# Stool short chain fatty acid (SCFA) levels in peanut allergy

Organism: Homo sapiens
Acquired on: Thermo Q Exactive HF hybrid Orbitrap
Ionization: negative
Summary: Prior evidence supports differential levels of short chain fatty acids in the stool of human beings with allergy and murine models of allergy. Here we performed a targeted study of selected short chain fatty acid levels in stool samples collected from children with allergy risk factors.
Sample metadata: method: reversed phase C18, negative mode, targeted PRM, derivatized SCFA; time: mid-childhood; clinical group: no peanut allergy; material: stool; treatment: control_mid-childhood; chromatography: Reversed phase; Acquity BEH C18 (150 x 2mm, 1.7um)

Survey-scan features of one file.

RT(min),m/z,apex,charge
9.39,213.0778,8.9e4,-
9.39,212.0938,8.8e4,-
9.39,211.0734,8.5e4,-
9.39,242.1047,8.2e4,-
9.39,240.0890,8.1e4,-
9.39,209.0676,8.1e4,-
9.39,181.0724,8.0e4,-
9.39,262.0943,7.1e4,-
9.39,231.0996,7.1e4,-
9.39,458.0708,7.1e4,-
9.39,282.1109,7.0e4,-
9.39,172.0508,7.0e4,-
9.39,342.0512,1.8e5,-
9.40,200.0572,1.2e5,-
9.40,155.0353,1.1e5,-
9.40,241.0844,1.1e5,-
9.40,196.0623,1.0e5,-
9.40,199.0732,9.1e4,-
9.40,217.0840,8.8e4,-
9.40,158.0350,8.7e4,-
9.40,285.1106,7.4e4,-
9.40,192.0772,7.1e4,-
9.40,267.1002,7.1e4,-
9.40,170.0464,6.5e4,-
9.40,242.1420,1.9e5,-
9.40,307.1499,9.8e4,-
9.41,201.0777,1.5e5,-
9.41,174.0665,1.3e5,-
9.41,203.0569,1.1e5,-
9.41,200.0936,1.1e5,-
9.41,169.0511,1.0e5,-
9.41,162.0776,7.7e4,-
9.41,203.0933,7.6e4,-
9.41,164.0569,6.4e4,-
9.42,163.0616,6.1e5,-
9.42,194.9732,5.5e5,-
9.42,175.0617,4.2e5,-
9.42,157.0510,3.2e5,1
9.42,186.0778,2.5e5,-
9.42,189.0775,2.2e5,-
